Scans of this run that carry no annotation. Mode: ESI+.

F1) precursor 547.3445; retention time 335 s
strong (>30%): 547.3459
medium (5-30%): 545.3668
weak (<5%): 199.1743 201.1735 257.2400 375.2046 494.0111 307.2359 410.1459 137.0984 345.1964 396.1525 540.3089 499.1999 533.2941 261.1852 265.1674 162.1314 455.3029 475.4783 504.3163 147.1151

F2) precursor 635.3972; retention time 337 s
strong (>30%): 635.3952
medium (5-30%): 227.2022 309.1910 160.0556 617.3611
weak (<5%): 265.1601 497.2810 631.4590 237.0828 482.2868 194.1213 199.1682 331.1650 221.1516 319.7233 417.2845 171.0764 628.3453 157.0642 463.2525 571.0531 309.0123

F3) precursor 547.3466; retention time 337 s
strong (>30%): 547.3439 545.3671
medium (5-30%): 177.1116 503.3413 227.2030 404.1231
weak (<5%): 509.8488 281.1229 236.1960 143.0343 200.1672 501.3344 81.0681 195.1230 386.1644 392.1629 203.0899 247.2033 483.2668 162.1369 278.1518 264.9114

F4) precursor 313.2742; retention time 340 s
strong (>30%): 313.2776
medium (5-30%): 239.2370 95.0862 311.2131 311.2967 149.0581 113.0572 85.1004 123.1125 274.9140 125.1268 195.1007 311.1729 279.1978 117.0872 140.0023 184.9600 190.1315 225.2136 184.1434 296.2486 124.1084

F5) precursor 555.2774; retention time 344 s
strong (>30%): 555.2773
medium (5-30%): 177.1279 131.0858 89.0584 133.1022 393.6502 472.3306 495.2612 149.1345 430.0633 296.1849 105.0211 191.1008 553.3627 265.0211 215.1365 87.0387 128.1502 486.2534 508.3680 133.0850 351.1869

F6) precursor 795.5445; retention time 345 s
strong (>30%): 795.5467
weak (<5%): 436.2991 792.5771 472.7567 89.8829 313.2784 793.4559 239.1522 133.0854 454.2974 793.9776 454.2590 791.4986 793.1050 124.0780 173.1366 551.2959 783.4302 89.0578 669.4503 371.2675 405.2300

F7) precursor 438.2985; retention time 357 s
strong (>30%): 438.3003 266.2848
medium (5-30%): 267.2849 379.2101 284.2954 177.1615 364.2639 107.0832 178.1691 319.1873
weak (<5%): 89.0610 365.3222 419.3426 133.0989 83.0830 433.2088 297.2815 352.2516 420.2646 83.0124 200.1277 383.2994

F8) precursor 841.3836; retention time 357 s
strong (>30%): 841.3882
medium (5-30%): 781.3663 839.4138 502.2871 339.2324 601.3028
weak (<5%): 721.3356 541.2806 782.3798 722.3472 121.1044 837.4312 279.2137 783.3631 421.2268 838.3974 839.4990 89.0582 837.3706 759.5657 133.0965 135.1187

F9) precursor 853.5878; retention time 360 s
strong (>30%): 853.5880
medium (5-30%): 175.0970 335.1784 385.1751
weak (<5%): 850.6313 736.4141 394.6686 495.3088 193.1204 238.1245 131.0838 353.2488 498.2837 838.9258 793.3539 121.0962 176.0759 773.4684 790.9796 615.3254 793.8001 228.1789

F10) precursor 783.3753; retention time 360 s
strong (>30%): 783.3813 781.3922 779.3699
medium (5-30%): 723.3630 661.3630 421.2558 779.4097 780.3875 541.3099 133.0903 721.3907 601.3350 719.3673 423.2583 251.1824 543.2829 781.4971 775.4672 172.1406 720.3600 725.3823 573.8538

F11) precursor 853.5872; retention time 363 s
strong (>30%): 853.5875
medium (5-30%): 385.1773
weak (<5%): 849.6327 793.3451 850.6298 117.0911 133.0874 644.0752 851.4551 392.1888 121.0983 335.2722 795.3707 795.4518 557.3334 131.0879 648.4043 610.0191 124.0826 145.1010 323.2302 375.1928

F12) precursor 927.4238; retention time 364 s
strong (>30%): 927.4249
medium (5-30%): 867.3951 807.3814 305.2249 747.3760 923.4249 925.4272 627.3195 925.5535 366.2485 688.3495 923.5831 247.2057 455.3266 924.4396 567.2835 868.3964 923.3591
weak (<5%): 159.1206 306.2269 129.0650 221.1377

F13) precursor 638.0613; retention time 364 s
strong (>30%): 89.0586 638.0610 133.0879 635.3495 247.2045 177.1112 636.4001 407.2051 188.1041
medium (5-30%): 85.0991 291.2296 636.0778 254.1457 210.1175 87.0414 134.0885 121.0636 166.0884 575.3187 635.4296 165.0917 222.1421

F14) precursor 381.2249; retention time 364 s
strong (>30%): 381.2265
medium (5-30%): 319.2306 321.2087 379.3032 317.8213 321.1554 261.1881 249.0654 379.2315 113.0909 341.2395 137.0920 297.7014 109.0866 352.1502 201.1663 359.2229 107.0826 283.2447 320.1835
weak (<5%): 341.2080 133.1012

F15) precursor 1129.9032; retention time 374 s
strong (>30%): 359.2943 753.6037
medium (5-30%): 360.2978 754.6067 735.5931 341.2834 755.6106 736.5959
weak (<5%): 195.1376 323.2729 249.1850 263.2010 163.1474 149.1317 209.1530 361.3014 342.2869 177.1639 717.5790 223.1686 245.2265 135.1164

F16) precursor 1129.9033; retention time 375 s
strong (>30%): 359.2941 753.6024
medium (5-30%): 360.2978 754.6060 341.2839 735.5931 323.2725
weak (<5%): 249.1847 195.1363 209.1544 755.6081 149.1321 163.1481 736.5950 361.3001 342.2870 263.2009 223.1691 177.1636 135.1155 181.1215 277.2151

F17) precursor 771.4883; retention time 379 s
strong (>30%): 771.4879
medium (5-30%): 397.2718
weak (<5%): 768.5381 767.5289 177.1102 133.0855 395.2547 398.2748 769.4813 685.3815 247.2085 287.1422 768.9904 89.0615 769.5470 243.1189 292.2350 166.0893 769.3755 254.1456 121.0640 331.1693

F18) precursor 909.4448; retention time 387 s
strong (>30%): 909.4510
medium (5-30%): 549.3076 849.4327 669.3674 850.4316 609.3410 729.3870 789.4008 133.1008 906.6843 490.3029 550.3457 790.4049 133.0828 386.2648 446.2827 907.5384 283.1813 489.2564 610.3425 810.2121
weak (<5%): 549.2560

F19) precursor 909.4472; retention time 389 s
strong (>30%): 909.4492
medium (5-30%): 729.3854 609.3302 849.4129 790.4005 731.4449 365.1489 549.3175
weak (<5%): 216.1402 730.3931 789.3946 489.2985 852.4832 407.2971 906.4838 297.2626 905.5535 907.0483 786.1550 131.0799 325.2119 738.3924

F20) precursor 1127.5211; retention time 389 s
strong (>30%): 1127.5287
medium (5-30%): 1123.5277 767.3976 263.1747 1068.5035 947.4708 887.4394 1125.5759 625.3773 1067.4978 213.1674 287.1509 150.9491 827.4396 1124.5376 806.4333 183.1198 1029.7043 948.0056 1003.4873 210.1229 449.2220

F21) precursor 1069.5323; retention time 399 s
strong (>30%): 1069.5193
medium (5-30%): 1067.5413 1009.5013 1065.5498 829.4356 769.4090 949.4998 589.3480 889.4469 950.4832 145.1076 709.4022 947.5448 143.0934
weak (<5%): 1010.5125 1008.5123 392.9478 889.1499 890.4877 649.3623 650.3782 952.5007

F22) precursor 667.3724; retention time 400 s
strong (>30%): 667.3643 665.3826 607.3518
medium (5-30%): 487.2977 427.2788 608.3448 547.3335 548.3256 605.3577 606.3677 664.3722 664.4792 427.3146
weak (<5%): 285.2574 486.3297 105.0705 665.4845 189.1636 609.3471 628.4280 664.4240 549.3264

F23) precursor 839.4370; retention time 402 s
strong (>30%): 839.4443
medium (5-30%): 837.4614 779.4175 780.4190 599.3508 835.4499 719.3910 777.4428 836.4601 600.3576 657.3967
weak (<5%): 659.3636 539.3337 537.3572 781.4071 540.3323 720.4040 601.3655 157.1023 159.1170 776.4308 300.3380

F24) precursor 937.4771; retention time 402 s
strong (>30%): 937.4800
medium (5-30%): 697.4002 757.4212 577.3403 933.5513 877.4580 699.4060 934.5056 637.3687 818.4382 638.3848 518.3327 776.4697 579.3578 759.4444 132.0895 133.0856 768.4437
weak (<5%): 120.1039 804.6062 934.5806 700.8875

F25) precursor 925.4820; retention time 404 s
strong (>30%): 925.4810 923.4939
medium (5-30%): 922.4919 865.4756 922.0081 685.4013 921.4855 745.4163 565.3530 805.4366 743.4334 133.0897
weak (<5%): 159.1141 623.3909 625.3600 129.0682 291.2285 624.3906 108.8869 161.1302 866.4736 923.0148

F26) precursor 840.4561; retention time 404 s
strong (>30%): 837.4595 719.3988 838.4512 779.4203 599.3525 659.3752 539.3402
medium (5-30%): 479.3122 540.3371 780.4246 169.1030 123.1201 187.1445 777.4412 241.1988 720.4159 836.4957 660.3840 147.1152 600.4565 661.3850 778.4538

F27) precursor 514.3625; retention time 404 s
strong (>30%): 117.0913 175.1350 511.3227 233.1734
medium (5-30%): 447.2989 512.4443 134.1086 153.0965 262.1957 146.1099 295.2238 494.3259 123.1077 121.0994 227.2025 176.1294 184.1234 331.1932 389.2527 270.2258 486.3039 161.1162

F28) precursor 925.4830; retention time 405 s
strong (>30%): 925.4752
medium (5-30%): 923.5034 865.4520 805.4307 866.4575 625.3737 685.3973 922.4864 565.3472 922.0001 806.4550 807.4495 623.3832 921.4708 746.4252 505.3190 686.3999 922.5849 745.4215
weak (<5%): 149.1344 867.4656 221.1501

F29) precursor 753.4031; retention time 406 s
strong (>30%): 753.4038 751.4257
medium (5-30%): 693.3806 513.3225 633.3632 573.3465 119.0873 691.3967 694.3774 749.4764 177.1115 453.3004 574.3386 255.2330
weak (<5%): 750.4194 750.4625 157.1141 161.1308 589.4240 393.2802 147.1096 631.3773

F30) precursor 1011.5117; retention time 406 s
strong (>30%): 1011.5192 1009.5358 1007.5231
medium (5-30%): 951.4958 712.4170 711.4128 771.4447 891.4722 651.3840 1008.5299 827.4707 829.4731 591.3559 769.4459 707.4218 772.4275 832.4787 949.5054 589.3297
weak (<5%): 126.9574 133.0868 252.1183

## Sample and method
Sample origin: Homo sapiens
MS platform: maXis impact HD
Sample: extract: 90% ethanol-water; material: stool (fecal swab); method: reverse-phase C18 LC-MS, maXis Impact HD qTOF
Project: American Gut Phase 1 - Metabolomics
